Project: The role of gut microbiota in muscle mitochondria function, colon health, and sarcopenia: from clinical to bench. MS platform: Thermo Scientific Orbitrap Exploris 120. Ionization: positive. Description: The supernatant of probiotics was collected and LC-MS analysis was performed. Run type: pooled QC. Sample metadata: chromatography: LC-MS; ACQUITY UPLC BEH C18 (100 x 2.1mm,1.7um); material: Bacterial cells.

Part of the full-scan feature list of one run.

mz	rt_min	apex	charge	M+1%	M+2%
776.2	0.27	4.5e7	1	77	-
704.2	0.27	3.1e7	-	-	-
850.2	0.27	2.6e7	1	73	-
852.2	0.27	1.7e7	1	52	-
924.3	0.27	1.1e7	1	86	-
926.3	0.27	9.0e6	1	52	-
702.2	0.28	6.3e7	1	61	-
628.2	0.28	5.9e7	1	59	-
554.2	0.28	4.4e7	1	48	-
371.1	0.28	2.9e7	1	31	-
630.2	0.28	2.3e7	-	-	-
556.2	0.28	1.4e7	1	32	-
445.1	0.28	1.1e7	1	45	-
223.1	0.28	8.0e6	1	12	-
663.5	0.31	5.3e7	1	37	21
685.5	0.31	5.2e7	1	37	18
686.0	0.31	4.0e7	1	24	-
707.5	0.31	3.9e7	1	39	14
708.0	0.31	3.4e7	-	-	-
664.0	0.31	3.3e7	1	26	28
641.5	0.31	2.9e7	1	44	-
642.0	0.31	2.2e7	-	-	-
608.5	0.31	1.8e7	-	-	-
693.5	0.31	1.6e7	-	-	-
672.5	0.31	1.3e7	1	34	-
650.5	0.31	1.3e7	-	-	-
671.5	0.31	1.3e7	-	-	-
649.5	0.31	1.2e7	-	-	-
520.4	0.31	1.2e7	1	30	-
662.5	0.31	9.0e6	-	-	-
706.4	0.31	8.7e6	-	-	-
715.5	0.31	8.7e6	-	-	-
685.0	0.31	8.6e6	-	-	-
651.0	0.31	7.2e6	-	-	-
628.5	0.31	7.1e6	-	-	-
652.5	0.32	2.3e7	1	29	-
729.5	0.32	2.2e7	-	-	-
730.0	0.32	1.7e7	-	-	-
780.5	0.32	1.2e7	1	44	-
736.5	0.32	1.2e7	1	69	-
752.0	0.32	1.0e7	1	40	-
644.0	0.32	9.6e6	1	45	-
553.4	0.33	5.5e7	1	24	-
531.4	0.33	5.1e7	-	-	-
575.4	0.33	4.8e7	1	29	-
619.4	0.33	3.4e7	1	24	29
597.4	0.33	3.4e7	1	40	24
509.4	0.33	2.7e7	1	22	-
575.9	0.33	2.7e7	-	-	-
531.9	0.33	2.5e7	-	-	-
597.9	0.33	2.4e7	-	-	-
740.6	0.33	2.3e7	1	38	-
696.5	0.33	2.1e7	1	41	-
511.4	0.33	2.1e7	-	-	-
601.1	0.33	1.9e7	-	-	-
868.6	0.33	1.8e7	1	68	-
824.6	0.33	1.8e7	1	32	-
694.5	0.33	1.7e7	1	36	-
509.9	0.33	1.4e7	-	-	-
511.9	0.33	1.0e7	-	-	-
489.4	0.33	9.5e6	-	-	-
738.9	0.33	7.3e6	-	-	-
826.5	0.34	5.5e7	1	54	-
827.0	0.34	5.0e7	-	-	-
870.6	0.34	4.9e7	1	50	-
782.5	0.34	4.9e7	1	37	-
849.1	0.34	4.1e7	-	-	-
760.5	0.34	4.1e7	1	43	29
871.1	0.34	4.1e7	-	-	-
892.6	0.34	3.7e7	1	49	-
738.5	0.34	3.6e7	1	31	-
761.0	0.34	3.2e7	-	-	-
958.7	0.34	3.1e7	1	57	-
893.1	0.34	3.1e7	-	-	-
849.6	0.34	2.8e7	-	-	-
914.6	0.34	2.8e7	1	54	-
981.2	0.34	2.7e7	-	-	-
784.6	0.34	2.7e7	-	-	-
828.6	0.34	2.6e7	-	-	-
716.5	0.34	2.5e7	1	27	-
1002.7	0.34	2.5e7	1	65	-
937.2	0.34	2.4e7	-	-	-
915.1	0.34	2.4e7	1	28	-
1003.2	0.34	2.4e7	1	38	-
959.2	0.34	2.4e7	-	-	-
630.4	0.34	2.4e7	1	34	-
980.7	0.34	2.4e7	1	68	-
872.6	0.34	2.4e7	1	39	-
615.7	0.34	2.3e7	1	25	-
645.1	0.34	2.3e7	1	40	-
718.8	0.34	1.9e7	-	-	-
645.4	0.34	1.9e7	-	-	-
1024.7	0.34	1.9e7	1	51	-
912.6	0.34	1.9e7	1	79	-
717.0	0.34	1.9e7	-	-	-
659.8	0.34	1.9e7	1	22	-
718.5	0.34	1.7e7	1	34	-
660.4	0.34	1.7e7	-	-	-
674.8	0.34	1.6e7	-	-	-
916.7	0.34	1.6e7	1	45	15
1025.2	0.34	1.6e7	1	53	-
1047.2	0.34	1.5e7	-	-	-
674.4	0.34	1.4e7	1	37	-
616.4	0.34	1.4e7	-	-	-
601.4	0.34	1.4e7	-	-	-
956.6	0.34	1.4e7	1	86	-
1046.7	0.34	1.3e7	1	84	-
619.9	0.34	1.3e7	-	-	-
631.1	0.34	1.3e7	-	-	-
1000.7	0.34	1.2e7	1	92	-
689.5	0.34	1.2e7	-	-	-
645.8	0.34	1.1e7	-	-	-
792.2	0.34	9.1e6	-	-	-
923.6	0.34	9.1e6	1	60	-
834.5	0.34	8.8e6	-	-	-
1044.7	0.34	7.9e6	1	69	-
673.0	0.34	7.9e6	-	-	-
966.7	0.34	7.6e6	-	-	-
1011.7	0.34	7.5e6	-	-	-
734.2	0.34	7.4e6	-	-	-
1068.7	0.35	1.1e7	1	67	-
967.7	0.35	9.9e6	1	32	-
1069.2	0.35	8.5e6	-	-	-
777.9	0.35	8.0e6	-	-	-
465.3	0.39	8.5e6	1	12	-
828.6	0.42	8.6e6	1	47	-
169.1	0.43	1.3e7	-	-	-
956.6	0.43	7.5e6	-	-	-
531.4	0.44	6.0e7	1	25	-
531.9	0.44	3.7e7	-	-	-
509.4	0.44	2.0e7	-	-	-
489.4	0.44	1.7e7	-	-	-
826.6	0.44	1.3e7	1	72	-
509.9	0.44	1.2e7	-	-	-
827.1	0.44	1.1e7	1	28	-
575.4	0.45	9.8e7	1	29	-
597.4	0.45	8.5e7	-	-	-
553.4	0.45	7.7e7	1	28	-
110.1	0.45	7.4e7	-	-	-
619.4	0.45	6.3e7	1	31	-
936.7	0.45	6.1e7	1	59	-
937.2	0.45	6.0e7	1	32	-
915.1	0.45	5.8e7	1	26	-
597.9	0.45	5.6e7	-	-	-
914.6	0.45	5.5e7	1	57	23
575.9	0.45	5.2e7	-	-	-
892.6	0.45	4.8e7	1	56	-
533.4	0.45	4.4e7	-	-	-
553.9	0.45	4.4e7	-	-	-
619.9	0.45	4.1e7	-	-	-
893.1	0.45	4.1e7	1	24	-
511.4	0.45	3.8e7	-	-	-
870.6	0.45	3.3e7	1	51	28
871.1	0.45	3.1e7	1	27	-
533.9	0.45	2.8e7	-	-	-
577.9	0.45	2.2e7	-	-	-
848.6	0.45	2.2e7	1	59	-
849.1	0.45	2.0e7	1	21	-
923.6	0.45	1.8e7	1	51	-
922.6	0.45	1.4e7	-	-	-
923.1	0.45	1.4e7	1	91	-
957.7	0.45	1.3e7	-	-	-
901.6	0.45	1.3e7	1	53	-
900.6	0.45	1.3e7	-	-	-
879.6	0.45	1.3e7	1	39	-
901.1	0.45	1.2e7	-	-	-
902.1	0.45	1.2e7	-	-	-
936.1	0.45	1.1e7	-	-	-
880.1	0.45	1.0e7	-	-	-
935.6	0.45	1.0e7	-	-	-
891.6	0.45	9.8e6	-	-	-
878.6	0.45	9.8e6	-	-	-
96.0	0.45	9.4e6	-	-	-
892.1	0.45	9.0e6	-	-	-
913.6	0.45	8.9e6	-	-	-
584.4	0.45	8.8e6	-	-	-
835.6	0.45	8.6e6	-	-	-
857.6	0.45	8.5e6	-	-	-
865.6	0.45	8.2e6	-	-	-
887.6	0.45	8.1e6	1	54	-
888.1	0.45	7.7e6	-	-	-
856.6	0.45	7.6e6	-	-	-
606.4	0.45	7.2e6	-	-	-
958.7	0.46	5.5e7	1	67	24
959.2	0.46	5.4e7	1	31	-
981.2	0.46	4.8e7	1	28	-
1003.2	0.46	4.6e7	1	31	7
980.7	0.46	4.3e7	1	74	-
641.4	0.46	3.4e7	-	-	-
175.1	0.46	2.2e7	-	-	-
689.1	0.46	2.0e7	1	40	-
663.4	0.46	2.0e7	1	35	-
945.7	0.46	1.5e7	1	44	-
663.9	0.46	1.4e7	-	-	-
674.8	0.46	1.4e7	-	-	-
967.7	0.46	1.4e7	1	42	-
966.7	0.46	1.3e7	-	-	-
946.2	0.46	1.1e7	-	-	-
989.2	0.46	1.1e7	1	85	-
945.1	0.46	1.1e7	-	-	-
674.5	0.46	1.1e7	-	-	-
944.7	0.46	1.1e7	-	-	-
967.2	0.46	1.0e7	1	86	-
958.2	0.46	1.0e7	-	-	-
675.1	0.46	9.7e6	-	-	-
980.2	0.46	8.6e6	-	-	-
979.7	0.46	8.5e6	-	-	-
1001.7	0.46	8.1e6	-	-	-
953.7	0.46	7.5e6	1	47	-
659.8	0.46	7.2e6	-	-	-
909.6	0.46	7.2e6	1	65	-
158.1	0.46	7.2e6	-	-	-
931.6	0.46	7.0e6	1	63	-
1002.7	0.47	4.2e7	1	76	16
1024.7	0.47	3.7e7	1	71	16
1025.2	0.47	3.7e7	1	41	-
704.2	0.47	3.1e7	1	13	-
703.8	0.47	3.0e7	1	43	-
1046.7	0.47	2.8e7	1	70	19
689.5	0.47	2.1e7	-	-	-
704.5	0.47	2.1e7	-	-	-
74.1	0.47	2.1e7	-	-	-
989.7	0.47	1.5e7	1	47	-
689.8	0.47	1.3e7	-	-	-
1011.7	0.47	1.2e7	1	42	-
100.1	0.47	1.2e7	-	-	-
988.7	0.47	1.1e7	-	-	-
685.5	0.47	1.1e7	-	-	-
1011.2	0.47	1.0e7	1	88	-
1010.7	0.47	9.0e6	-	-	-
102.1	0.47	8.5e6	-	-	-
1033.2	0.47	8.1e6	1	95	-
1024.2	0.47	7.7e6	-	-	-
707.5	0.47	7.6e6	1	50	-
733.5	0.48	3.8e7	1	20	-
733.2	0.48	3.4e7	1	40	-
718.8	0.48	3.3e7	-	-	-
1047.2	0.48	3.1e7	1	34	-
718.5	0.48	3.1e7	1	40	-
733.8	0.48	2.4e7	-	-	-
719.2	0.48	2.4e7	-	-	-
1069.2	0.48	2.3e7	1	32	-
1068.7	0.48	2.3e7	1	79	-
736.4	0.48	1.6e7	-	-	-
1090.7	0.48	1.5e7	1	76	19
1091.2	0.48	1.4e7	1	39	-
1113.3	0.48	8.9e6	1	41	-
1055.7	0.48	8.9e6	1	27	-
780.5	0.48	8.7e6	-	-	-
709.5	0.48	8.5e6	1	65	-
1033.7	0.48	8.3e6	1	52	-
710.2	0.48	7.9e6	-	-	-
723.8	0.48	7.8e6	-	-	-
724.2	0.48	7.2e6	-	-	-
748.2	0.49	3.3e7	1	19	4
747.8	0.49	2.9e7	1	39	-
709.8	0.49	1.1e7	-	-	-
724.5	0.49	9.8e6	-	-	-
696.4	0.49	9.5e6	1	31	-
738.8	0.49	8.9e6	1	50	-
724.8	0.49	8.9e6	-	-	-
123.1	0.50	5.5e7	-	-	-
195.1	0.50	3.4e7	-	-	-
261.1	0.50	1.1e7	1	19	-
762.9	0.52	2.6e7	1	22	-
748.5	0.52	2.4e7	1	11	-
762.5	0.52	2.2e7	1	45	-
763.2	0.52	1.8e7	-	-	-
777.2	0.52	1.6e7	1	48	-
421.3	0.52	1.3e7	-	-	-
443.3	0.52	1.2e7	1	15	24
301.1	0.52	1.1e7	-	-	-
821.3	0.52	7.5e6	1	52	-
753.8	0.52	7.4e6	-	-	-
836.3	0.52	7.2e6	1	30	-
806.9	0.52	7.2e6	-	-	-
239.1	0.53	5.4e7	1	11	-
672.5	0.53	2.2e7	1	34	-
777.5	0.53	2.0e7	1	16	-
650.4	0.53	1.4e7	1	36	-
673.0	0.53	1.3e7	1	26	-
777.9	0.53	1.2e7	-	-	-
650.9	0.53	1.1e7	-	-	-
791.9	0.53	9.1e6	1	59	-
792.2	0.53	9.1e6	1	30	-
792.5	0.53	8.3e6	-	-	-
126.1	0.55	5.0e7	1	7	-
81.0	0.55	1.3e7	-	-	-
149.1	0.55	1.1e7	-	-	-
300.2	0.56	4.6e7	-	-	-
283.2	0.56	3.4e7	1	12	-
131.1	0.56	1.0e7	-	-	-
86.1	0.56	7.7e6	-	-	-
328.2	0.56	7.1e6	-	-	-
694.5	0.57	3.2e7	1	38	-
695.0	0.57	2.4e7	1	21	-
344.2	0.58	5.6e7	1	16	-
716.5	0.58	5.5e7	1	41	-
717.0	0.58	4.3e7	1	18	-
327.2	0.58	1.2e7	-	-	-
738.5	0.59	7.7e7	1	39	-
739.0	0.59	6.0e7	1	20	5
428.2	0.59	1.8e7	1	19	-
388.3	0.60	7.8e7	1	17	-
725.5	0.60	8.3e6	1	28	-
760.5	0.61	9.3e7	1	40	-
761.0	0.61	7.0e7	1	20	-
472.3	0.61	4.8e7	1	24	-
432.3	0.63	9.0e7	1	22	4
783.0	0.63	8.2e7	1	21	-
747.5	0.63	1.0e7	-	-	-
437.2	0.63	9.5e6	-	-	-
746.5	0.63	8.3e6	-	-	-
747.0	0.63	8.1e6	-	-	-
748.0	0.63	7.3e6	-	-	-
782.5	0.64	1.1e8	1	40	5
516.3	0.64	8.7e7	1	26	-
298.1	0.64	4.0e7	1	10	-
769.5	0.64	1.2e7	1	29	-
88.1	0.64	9.8e6	-	-	-
770.0	0.64	7.4e6	-	-	-
782.0	0.64	7.1e6	-	-	-
476.3	0.65	1.5e8	1	23	4
228.1	0.65	4.1e7	-	-	-
211.1	0.65	1.8e7	1	12	7
769.0	0.65	7.3e6	-	-	-
560.3	0.66	1.5e8	1	27	6
804.5	0.66	1.1e8	1	46	-
805.0	0.66	9.3e7	1	20	-
768.5	0.66	1.0e7	-	-	-
481.3	0.66	9.7e6	1	27	-
826.5	0.67	1.2e8	1	48	6
827.0	0.67	1.0e8	1	20	-
525.3	0.67	1.6e7	-	-	-
825.5	0.67	1.5e7	-	-	-
791.5	0.67	1.3e7	-	-	-
790.5	0.67	1.2e7	-	-	-
812.5	0.67	1.1e7	-	-	-
262.1	0.67	1.1e7	1	22	28
792.0	0.67	1.0e7	-	-	-
814.0	0.67	1.0e7	-	-	-
791.0	0.67	1.0e7	-	-	-
777.5	0.67	8.1e6	1	34	-
572.0	0.67	7.4e6	-	-	-
604.4	0.68	2.2e8	1	30	7
520.3	0.68	1.9e8	1	26	7
848.6	0.68	1.1e8	1	50	6
849.1	0.68	9.4e7	1	25	-
813.5	0.68	1.6e7	1	30	-
826.0	0.68	9.6e6	-	-	-
632.4	0.68	8.7e6	-	-	-
242.1	0.69	4.8e7	1	12	-
225.1	0.69	2.4e7	1	11	-
835.5	0.69	1.2e7	-	-	-
834.5	0.69	8.3e6	-	-	-
170.1	0.70	1.9e8	1	10	-
870.6	0.70	7.3e7	1	48	8
871.1	0.70	6.6e7	1	20	2
586.4	0.70	1.3e7	1	21	-
586.7	0.70	8.6e6	-	-	-
835.0	0.70	8.5e6	-	-	-
848.0	0.70	8.3e6	-	-	-
836.0	0.70	7.9e6	-	-	-
648.4	0.71	2.1e8	1	33	8
564.4	0.71	2.0e8	1	28	6
569.3	0.71	1.7e7	1	31	-
72.0	0.71	9.2e6	-	-	-
857.6	0.71	8.5e6	1	36	-
592.4	0.71	7.1e6	1	28	-
74.1	0.72	1.6e8	-	-	-
251.1	0.72	4.6e7	1	13	-
152.1	0.72	1.6e7	1	9	18
170.1	0.74	2.0e8	1	9	-
613.3	0.74	1.1e7	1	29	-
608.4	0.75	1.5e8	1	29	8
601.1	0.75	1.5e7	-	-	-
164.1	0.75	9.6e6	-	-	-
692.4	0.76	1.5e8	1	34	10
355.2	0.76	7.7e6	-	-	-
188.1	0.77	7.9e6	-	-	-
615.7	0.78	1.8e7	1	27	-
616.1	0.78	1.7e7	-	-	-
184.1	0.78	1.5e7	-	-	-
601.4	0.78	1.4e7	1	14	-
601.7	0.78	8.6e6	-	-	-
652.4	0.81	1.6e8	1	32	7
892.6	0.81	5.2e7	1	53	8
856.6	0.81	7.4e6	-	-	-
680.4	0.81	7.3e6	-	-	-
214.1	0.81	7.2e6	-	-	-
736.4	0.82	1.7e8	1	36	10
377.2	0.82	5.7e7	1	11	-
893.1	0.82	4.9e7	1	23	-
199.1	0.82	4.3e7	1	9	-
915.1	0.82	4.3e7	1	23	-
914.6	0.82	3.9e7	1	66	10
937.1	0.82	2.9e7	1	23	-
936.6	0.82	2.7e7	1	57	8
377.7	0.82	2.0e7	-	-	-
368.7	0.82	1.6e7	-	-	-
